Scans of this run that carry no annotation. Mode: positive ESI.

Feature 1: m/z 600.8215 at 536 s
89.062	20
103.076	100
145.068	28
147.048	44
147.102	42
149.045	20
177.110	26
207.083	20
237.079	18
281.050	35
299.059	22
301.162	18
363.195	22
481.163	21
526.195	26
555.192	24
597.316	28
597.534	20

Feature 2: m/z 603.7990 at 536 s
103.074	26
115.075	5
147.100	8
148.106	5
149.046	8
149.074	4
151.083	8
167.056	6
172.095	5
173.097	5
191.121	8
205.182	4
237.079	5
281.048	4
309.281	4
555.186	6
602.286	6
603.800	100

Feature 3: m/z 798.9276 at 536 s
103.075	100
146.100	11
147.047	17
147.103	54
191.126	15
225.043	15
231.128	14
232.119	12
237.077	11
253.123	12
309.276	18
355.072	61
356.072	17
357.065	21
477.264	13
495.275	15
671.313	12
771.372	12

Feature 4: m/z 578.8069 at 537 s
103.076	100
104.083	31
145.068	30
147.048	31
147.103	59
163.057	29
173.100	27
190.098	22
225.041	24
227.024	28
281.054	45
299.060	44
301.160	31
319.171	26
323.100	32
345.182	33
407.216	31
555.183	35

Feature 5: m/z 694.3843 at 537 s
103.076	100
133.084	18
147.049	22
147.102	67
163.061	20
207.034	26
207.085	15
219.089	17
225.042	98
226.044	18
235.101	17
237.081	35
238.078	24
251.112	21
282.106	18
295.102	27
313.111	18
694.386	42

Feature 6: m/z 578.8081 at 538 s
103.075	100
147.050	29
147.102	38
149.046	25
151.085	21
167.055	33
191.072	20
207.087	19
225.045	26
235.159	18
237.083	18
281.053	31
299.062	45
300.067	22
319.172	18
393.079	21
553.281	17
556.192	17

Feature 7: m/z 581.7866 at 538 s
103.075	16
104.081	4
147.048	7
147.102	7
149.043	8
184.892	6
188.099	6
207.088	5
275.144	5
281.055	4
299.060	5
301.166	4
391.210	5
433.241	4
481.168	4
525.199	4
555.180	5
581.785	100

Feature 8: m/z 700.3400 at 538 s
109.072	6
162.914	5
207.029	6
209.028	5
209.131	5
225.044	10
237.092	6
242.851	5
254.102	7
271.143	5
287.041	5
343.123	6
581.779	7
603.297	5
605.447	6
636.454	6
697.371	6
700.340	100

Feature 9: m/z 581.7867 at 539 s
103.075	10
131.098	3
147.046	4
147.101	4
149.049	8
225.042	5
226.041	4
268.146	4
275.151	4
281.055	6
299.055	5
389.213	5
407.220	5
554.285	5
581.787	100

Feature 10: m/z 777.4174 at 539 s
103.075	100
117.089	20
133.086	18
147.048	26
147.101	46
191.075	20
207.039	22
225.039	23
233.175	18
235.158	21
237.079	40
275.151	19
299.065	28
319.170	24
495.281	22
521.296	20
756.873	21
777.407	22

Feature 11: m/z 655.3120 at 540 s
101.045	1
103.075	4
147.044	1
147.104	2
151.149	1
162.904	1
209.026	1
210.031	1
228.031	1
228.056	2
235.158	1
254.103	1
357.145	1
363.202	1
451.254	2
653.350	1
653.380	1
655.313	100

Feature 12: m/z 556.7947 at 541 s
103.076	98
147.048	89
147.103	50
149.046	66
189.094	35
207.038	35
207.090	33
225.042	47
275.145	43
281.052	41
299.061	100
300.062	30
301.060	33
301.164	31
482.174	34
525.200	36
553.283	31
555.183	61

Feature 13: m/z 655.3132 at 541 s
103.075	4
143.081	2
152.072	2
165.119	2
186.112	3
226.048	2
245.221	2
281.257	2
283.850	2
297.212	2
319.173	3
332.095	2
345.177	2
585.345	2
590.295	2
590.672	2
653.332	2
655.313	100

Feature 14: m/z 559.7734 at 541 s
103.076	15
147.067	6
149.042	8
172.096	5
184.889	5
207.032	4
238.080	5
281.051	7
283.041	4
299.063	8
319.173	5
345.188	4
523.214	4
555.191	5
558.154	4
559.774	100

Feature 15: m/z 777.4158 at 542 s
103.075	100
103.094	22
104.078	29
147.048	24
163.063	19
168.106	29
225.043	18
251.113	22
275.136	18
295.136	18
299.069	28
309.278	30
319.177	25
359.026	41
363.196	26
407.223	36
627.298	19
745.321	19

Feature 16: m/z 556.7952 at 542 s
103.076	100
147.049	25
147.103	26
148.051	16
172.098	20
175.096	18
177.039	15
189.096	17
213.237	16
231.119	16
249.077	18
253.165	18
283.044	17
299.061	27
319.172	26
511.169	19
555.186	28
555.262	16

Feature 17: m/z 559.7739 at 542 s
85.105	7
103.077	21
104.078	7
124.939	6
147.100	9
167.051	7
172.098	7
184.889	6
192.143	7
311.252	6
390.211	6
479.182	7
496.222	6
523.213	7
539.917	7
540.240	6
555.199	7
559.774	100

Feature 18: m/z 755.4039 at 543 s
103.075	100
104.076	16
117.091	16
124.081	18
147.102	52
163.063	11
189.101	14
207.032	11
225.045	13
251.115	12
309.278	13
319.168	19
325.075	19
345.186	12
355.074	12
363.199	17
583.253	13
641.340	15

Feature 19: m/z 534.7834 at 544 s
103.076	100
145.067	26
147.105	22
149.045	33
167.056	32
172.100	40
225.044	21
237.079	22
254.101	28
265.089	25
281.050	29
282.052	24
299.062	59
301.162	26
319.174	32
523.221	27
532.399	26
532.494	43

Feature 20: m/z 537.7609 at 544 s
89.060	6
103.075	12
147.066	7
147.104	9
149.045	8
167.056	7
181.070	6
184.890	9
211.239	8
225.044	9
275.147	6
299.058	8
301.157	6
363.202	8
481.177	9
529.211	6
535.325	11
537.761	100

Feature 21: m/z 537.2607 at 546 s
103.075	7
149.042	9
154.050	5
167.055	5
175.102	6
193.197	5
222.054	5
243.121	7
268.115	5
275.142	5
319.186	5
327.682	5
346.205	5
347.186	5
389.222	6
481.161	6
535.327	8
537.259	100

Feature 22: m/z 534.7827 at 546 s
103.077	100
131.057	29
147.103	40
158.078	38
163.060	30
172.099	92
225.043	63
237.077	32
254.097	31
268.942	29
275.147	36
281.054	45
283.050	28
299.062	29
307.109	29
481.160	29
523.211	31
532.490	48

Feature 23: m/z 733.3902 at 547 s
103.075	100
133.086	20
147.043	20
147.101	33
149.047	24
149.101	17
207.087	22
225.048	17
237.078	25
245.116	18
251.114	18
319.166	18
363.197	17
364.206	20
407.222	17
539.251	22
611.258	17
730.333	17

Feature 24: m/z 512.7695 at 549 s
103.075	57
147.049	69
147.103	41
149.045	70
163.062	47
172.095	100
177.170	40
184.893	51
225.042	55
254.246	90
255.258	39
281.051	63
282.282	82
283.281	84
287.173	60
299.065	86
300.063	46
481.170	39

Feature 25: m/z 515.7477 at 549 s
101.063	17
103.075	31
121.102	13
167.054	10
172.097	16
177.096	13
184.887	17
186.108	18
224.037	10
254.104	11
271.068	10
282.133	10
300.060	12
321.176	13
345.187	12
358.332	10
391.292	11
515.748	100

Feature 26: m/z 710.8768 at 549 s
89.064	19
103.075	100
124.094	20
135.053	21
147.048	27
147.103	39
151.089	30
177.117	24
231.119	22
232.130	22
238.090	20
319.176	28
359.031	20
371.250	20
465.218	20
466.283	20
539.260	21
539.301	25

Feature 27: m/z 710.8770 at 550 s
103.075	100
147.101	77
149.048	43
151.088	28
156.080	28
163.061	56
179.856	32
181.071	28
189.098	34
191.134	38
207.081	28
237.086	29
309.278	29
357.009	34
509.262	36
583.325	43
627.336	29
708.315	32

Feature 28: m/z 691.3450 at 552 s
103.076	16
147.049	6
147.105	6
151.091	6
237.084	6
243.084	6
254.105	8
275.144	6
287.013	6
307.270	8
319.166	7
322.720	7
333.189	8
539.311	6
583.268	8
685.279	6
689.311	9
691.342	100

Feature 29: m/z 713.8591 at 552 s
99.120	7
103.075	17
119.013	7
147.047	8
147.099	18
154.092	6
163.064	7
231.119	8
345.184	7
363.199	6
407.227	7
420.242	6
495.276	6
539.266	8
553.308	9
641.328	9
711.449	6
713.856	100

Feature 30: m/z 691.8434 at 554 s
103.075	33
117.097	9
146.101	8
147.102	16
162.111	7
163.062	9
191.134	8
211.091	7
225.041	10
231.119	13
270.146	7
319.168	7
383.205	7
506.357	7
583.276	8
598.560	9
689.475	15
691.841	100

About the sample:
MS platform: maXis
Run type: blank
Method: C18 reversed phase, positive mode, LC-MS/MS, maXis Impact
Data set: Swab background analysis of catchall buccal swabs
MassIVE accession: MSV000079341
